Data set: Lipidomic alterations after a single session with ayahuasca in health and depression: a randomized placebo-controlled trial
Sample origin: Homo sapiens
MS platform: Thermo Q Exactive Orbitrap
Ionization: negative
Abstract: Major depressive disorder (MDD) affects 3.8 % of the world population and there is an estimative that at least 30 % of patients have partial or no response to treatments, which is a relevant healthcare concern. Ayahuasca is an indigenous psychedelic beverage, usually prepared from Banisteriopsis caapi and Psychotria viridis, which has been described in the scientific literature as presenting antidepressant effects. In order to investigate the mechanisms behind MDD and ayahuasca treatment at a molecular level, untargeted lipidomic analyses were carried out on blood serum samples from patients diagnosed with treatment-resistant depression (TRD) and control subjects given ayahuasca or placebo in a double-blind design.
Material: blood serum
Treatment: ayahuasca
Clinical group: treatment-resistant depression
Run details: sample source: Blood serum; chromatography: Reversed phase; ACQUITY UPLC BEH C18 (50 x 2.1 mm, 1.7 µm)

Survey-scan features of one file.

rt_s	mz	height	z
46	131.0350	1.6e5	-
46	426.8529	1.5e5	-
46	255.0876	1.4e5	-
46	198.9755	1.3e5	-
46	356.0104	1.3e5	-
46	140.9865	1.3e5	-
46	368.8830	1.3e5	-
46	519.2405	1.2e5	-
46	161.0217	1.1e5	-
46	301.1294	1.0e5	-
46	312.9197	1.0e5	-
46	314.8893	9.6e4	-
46	372.8863	9.2e4	-
46	189.0405	9.2e4	-
46	273.0983	9.0e4	-
46	133.9917	8.6e4	-
46	244.9657	8.5e4	-
46	118.9419	7.6e4	-
46	202.9410	7.6e4	-
46	575.2707	7.6e4	-
46	705.3333	7.5e4	-
46	357.1918	7.2e4	-
46	385.1503	7.0e4	-
47	141.0110	4.2e5	-
47	223.9847	2.1e5	-
47	445.2082	1.9e5	-
47	367.1585	1.9e5	-
47	117.0194	1.7e5	-
47	181.0507	1.5e5	-
47	128.0354	1.3e5	-
47	360.9482	8.1e4	-
47	331.1762	7.9e4	-
47	359.2078	7.9e4	-
47	227.0924	7.4e4	-
47	362.9818	6.7e4	-
48	315.1450	3.0e5	-
48	369.1743	1.8e5	-
48	140.9129	1.4e5	-
48	364.9511	1.3e5	-
48	142.9098	9.8e4	-
48	345.1554	6.9e4	-
48	225.1496	6.8e4	-
49	141.0627	1.5e5	-
49	213.1133	6.8e4	-
49	116.0799	6.5e4	-
49	261.1344	6.5e4	-
49	185.0820	3.6e5	-
49	203.0925	9.5e4	-
49	225.1130	7.7e4	-
49	284.9904	6.9e4	-
49	271.2280	6.8e4	-
50	306.0266	1.8e5	-
50	146.9708	1.1e5	-
51	291.0077	1.9e5	-
51	144.0278	1.9e5	-
51	149.0608	1.4e5	-
51	146.9597	1.3e5	-
51	371.1704	7.7e4	-
51	116.9346	7.4e4	-
52	301.1208	1.7e5	-
52	309.1707	1.7e5	-
52	146.0460	1.5e5	-
52	228.1605	1.5e5	-
52	145.0870	8.0e4	-
52	203.0232	7.0e4	-
52	197.1183	6.5e4	-
52	242.1762	3.1e5	-
52	221.1546	2.8e5	-
52	141.0609	2.1e5	-
52	311.1404	1.5e5	1
52	449.1503	1.4e5	-
52	329.2333	1.4e5	-
52	373.0105	1.1e5	-
52	263.0126	1.1e5	-
52	447.1348	1.1e5	-
52	185.1294	9.9e4	-
52	165.0921	9.1e4	-
52	128.0046	8.3e4	-
52	253.1443	7.1e4	-
53	269.1314	3.2e5	1
53	174.0020	2.3e5	-
53	378.1533	2.1e5	-
53	220.1465	1.6e5	-
53	215.1288	1.6e5	-
53	146.9601	1.4e5	-
53	297.0079	1.2e5	-
53	351.1341	7.5e4	-
53	227.0530	6.6e4	-
53	345.2281	6.5e4	-
54	141.0112	4.0e5	-
54	209.0043	1.9e5	-
54	263.1400	9.9e4	-
54	146.9829	9.8e4	-
54	243.1714	9.7e4	-
54	416.8841	7.5e4	-
54	398.9276	7.4e4	-
54	277.1558	7.2e4	-
54	256.9650	7.1e4	-
54	131.0614	6.9e4	-
54	416.9417	6.8e4	-
